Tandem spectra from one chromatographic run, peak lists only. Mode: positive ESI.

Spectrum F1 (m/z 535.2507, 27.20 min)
502.235 <30>
475.551 <36>
348.145 <33>
335.093 <82>
284.073 <43>
197.112 <49>
195.086 <54>
184.069 <57>
169.082 <44>
166.033 <35>
165.095 <39>
144.081 <100>
143.070 <42>
133.083 <75>

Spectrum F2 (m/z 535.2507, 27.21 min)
329.131 <28>
269.096 <58>
250.087 <48>
221.110 <31>
208.106 <21>
168.077 <22>
165.075 <40>
159.019 <24>
138.083 <24>
131.029 <68>
130.068 <45>
126.984 <34>
123.089 <46>
122.095 <100>

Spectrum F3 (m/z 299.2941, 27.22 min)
289.097 <20>
287.107 <13>
258.078 <15>
213.947 <28>
194.085 <20>
188.078 <36>
185.092 <28>
167.065 <100>
156.087 <11>
156.048 <13>
154.066 <33>
153.000 <21>
140.044 <30>
104.854 <21>

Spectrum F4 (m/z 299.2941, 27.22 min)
272.108 <15>
266.131 <14>
263.892 <12>
257.081 <15>
256.737 <10>
252.090 <71>
242.081 <18>
211.075 <11>
204.070 <33>
167.095 <15>
166.127 <10>
150.084 <19>
150.045 <100>
113.038 <11>

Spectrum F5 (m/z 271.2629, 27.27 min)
256.101 <27>
230.095 <15>
214.935 <19>
214.144 <20>
195.963 <36>
181.058 <19>
178.084 <15>
173.051 <15>
170.086 <15>
154.067 <33>
143.067 <31>
118.065 <40>
117.929 <100>
103.081 <34>

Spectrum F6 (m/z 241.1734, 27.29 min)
230.879 <8>
230.088 <19>
217.070 <13>
190.904 <7>
184.192 <9>
127.138 <8>
127.092 <19>
127.054 <100>
124.129 <16>
121.043 <7>

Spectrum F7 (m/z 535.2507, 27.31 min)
403.190 <21>
305.099 <30>
298.148 <55>
293.119 <20>
233.077 <34>
231.110 <20>
223.069 <35>
208.106 <35>
207.091 <27>
204.090 <100>
184.075 <38>
182.092 <28>
180.079 <53>
167.064 <44>

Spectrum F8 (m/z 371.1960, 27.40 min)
216.079 <65>
213.103 <55>
204.086 <53>
195.094 <55>
168.075 <100>
134.100 <55>
130.067 <68>
121.055 <86>
118.066 <55>
117.064 <61>
117.035 <49>
107.011 <70>
106.065 <92>
104.046 <63>

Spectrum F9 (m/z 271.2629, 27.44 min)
259.074 <44>
255.088 <52>
236.876 <30>
202.072 <49>
190.794 <46>
185.936 <27>
144.077 <40>
132.904 <53>
125.965 <29>
120.076 <39>
117.074 <100>
108.982 <20>
107.080 <36>
106.048 <24>

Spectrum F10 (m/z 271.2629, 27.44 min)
254.130 <19>
254.092 <54>
245.098 <100>
231.095 <36>
229.022 <18>
217.082 <90>
216.078 <27>
206.083 <19>
196.767 <25>
189.065 <86>
170.081 <19>
128.055 <64>
121.061 <46>
115.048 <79>

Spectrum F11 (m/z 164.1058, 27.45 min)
158.188 <12>
152.062 <26>
151.129 <9>
151.068 <31>
140.050 <39>
139.052 <100>
121.043 <21>
121.023 <37>
117.055 <51>
116.096 <10>
116.062 <38>
105.062 <90>

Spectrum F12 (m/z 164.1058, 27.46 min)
152.043 <6>
148.176 <8>
143.066 <16>
130.136 <9>
130.057 <100>
127.056 <22>
108.043 <19>
107.066 <26>
106.060 <10>
106.022 <93>

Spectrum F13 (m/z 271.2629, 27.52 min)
261.094 <42>
254.097 <46>
238.068 <67>
229.075 <56>
185.026 <29>
185.000 <30>
184.932 <100>
154.058 <39>
145.057 <32>
144.084 <74>
133.004 <60>
130.058 <23>
127.053 <62>
121.086 <26>

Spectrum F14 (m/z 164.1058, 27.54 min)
139.049 <32>
138.927 <32>
107.063 <100>
101.129 <42>

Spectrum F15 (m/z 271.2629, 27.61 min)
254.090 <36>
242.090 <100>
231.101 <45>
230.916 <28>
218.089 <25>
215.076 <25>
211.116 <26>
195.108 <62>
192.072 <37>
167.054 <43>
132.078 <39>
117.086 <74>
110.102 <70>
103.074 <26>

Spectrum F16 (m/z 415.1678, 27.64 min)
261.125 <42>
249.104 <29>
219.094 <31>
208.105 <31>
204.074 <55>
190.085 <32>
180.100 <100>
179.088 <41>
178.084 <38>
151.035 <39>
131.068 <42>
130.063 <94>
129.068 <35>
121.087 <45>

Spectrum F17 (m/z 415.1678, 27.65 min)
305.113 <57>
224.055 <53>
208.115 <46>
205.081 <47>
199.123 <47>
193.084 <90>
180.125 <65>
180.092 <78>
179.090 <51>
178.086 <100>
174.041 <43>
166.082 <44>
152.067 <41>
129.069 <42>

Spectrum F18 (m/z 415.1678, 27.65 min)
290.097 <38>
256.098 <45>
227.073 <44>
181.072 <56>
178.084 <47>
168.077 <100>
160.019 <57>
158.101 <39>
152.054 <33>
139.054 <39>
127.049 <76>
121.082 <35>
107.067 <47>
106.063 <90>

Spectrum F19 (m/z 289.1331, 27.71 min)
253.087 <28>
241.098 <27>
231.084 <32>
230.093 <60>
217.085 <22>
215.076 <42>
204.072 <49>
202.083 <28>
154.064 <100>
144.074 <24>
128.052 <73>
127.049 <33>
117.060 <28>
103.051 <24>

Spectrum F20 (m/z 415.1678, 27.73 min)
337.157 <84>
274.104 <34>
254.098 <38>
220.100 <59>
219.102 <81>
218.100 <44>
207.083 <37>
204.075 <31>
194.096 <34>
180.099 <100>
173.024 <69>
169.081 <39>
156.075 <41>
152.095 <36>

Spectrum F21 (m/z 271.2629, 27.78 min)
258.122 <31>
230.094 <47>
228.771 <44>
218.093 <44>
217.086 <35>
216.075 <32>
164.940 <48>
160.046 <23>
157.988 <27>
135.916 <39>
116.929 <78>
116.049 <25>
104.057 <100>
103.059 <38>

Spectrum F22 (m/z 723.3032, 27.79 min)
337.189 <74>
307.166 <32>
306.157 <75>
304.169 <36>
290.115 <31>
223.129 <48>
180.103 <65>
171.095 <33>
157.089 <39>
144.078 <43>
130.065 <60>
123.097 <67>
122.095 <100>
117.089 <31>

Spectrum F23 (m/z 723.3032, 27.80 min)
232.107 <31>
220.102 <26>
194.094 <32>
183.083 <23>
181.084 <23>
158.061 <25>
156.078 <52>
150.092 <42>
146.094 <23>
145.061 <21>
129.067 <24>
122.095 <100>
120.080 <24>
107.074 <24>

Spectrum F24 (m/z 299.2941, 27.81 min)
296.260 <25>
293.705 <33>
287.095 <18>
272.225 <18>
260.082 <50>
259.079 <37>
255.033 <36>
247.097 <100>
245.103 <40>
240.966 <25>
230.029 <43>
195.973 <53>
195.059 <28>
113.035 <31>

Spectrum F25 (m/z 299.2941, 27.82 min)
292.822 <10>
267.122 <5>
234.065 <30>
228.070 <100>
215.067 <18>
189.101 <5>
189.065 <6>
175.047 <21>
170.131 <8>
170.097 <12>
166.119 <5>
166.056 <23>
162.041 <29>
102.045 <5>

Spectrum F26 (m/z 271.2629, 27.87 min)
258.097 <60>
241.086 <97>
229.073 <24>
216.085 <42>
191.074 <56>
152.061 <27>
139.052 <65>
128.032 <51>
116.968 <26>
116.931 <67>
116.055 <97>
106.060 <100>
104.979 <25>
102.002 <37>

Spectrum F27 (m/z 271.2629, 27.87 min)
260.800 <12>
227.069 <26>
226.090 <16>
216.069 <50>
204.069 <59>
203.066 <100>
202.072 <9>
172.913 <22>
165.061 <27>
145.033 <8>
141.917 <8>
129.082 <16>
129.052 <47>
113.035 <75>

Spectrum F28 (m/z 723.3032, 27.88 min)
337.190 <61>
307.157 <65>
247.119 <42>
223.125 <34>
209.110 <38>
194.106 <34>
170.089 <56>
168.077 <37>
166.090 <30>
157.087 <51>
152.067 <38>
144.077 <52>
133.078 <34>
122.094 <100>

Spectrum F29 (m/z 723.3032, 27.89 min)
223.128 <40>
218.083 <35>
217.083 <36>
207.106 <36>
194.091 <44>
180.094 <50>
167.072 <38>
157.078 <37>
156.073 <59>
147.095 <39>
145.080 <34>
131.071 <32>
122.095 <100>
120.074 <40>

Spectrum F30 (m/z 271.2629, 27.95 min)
247.092 <15>
241.086 <20>
228.089 <29>
227.080 <18>
219.085 <100>
185.931 <20>
175.218 <26>
156.085 <18>
154.057 <42>
132.897 <40>
130.145 <18>
130.065 <20>
120.880 <31>
105.067 <16>

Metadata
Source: Mostuea brunonis
Instrument: Agilent 6530 QTOF
Preparation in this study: Stem alkaloid extract analysed on an Agilent 6530 QTOF.
Extract: alkaloid extract
Material: stem
Method: Agilent 6530 QTOF
Title: Mostuea brunonis stem alkaloid extract
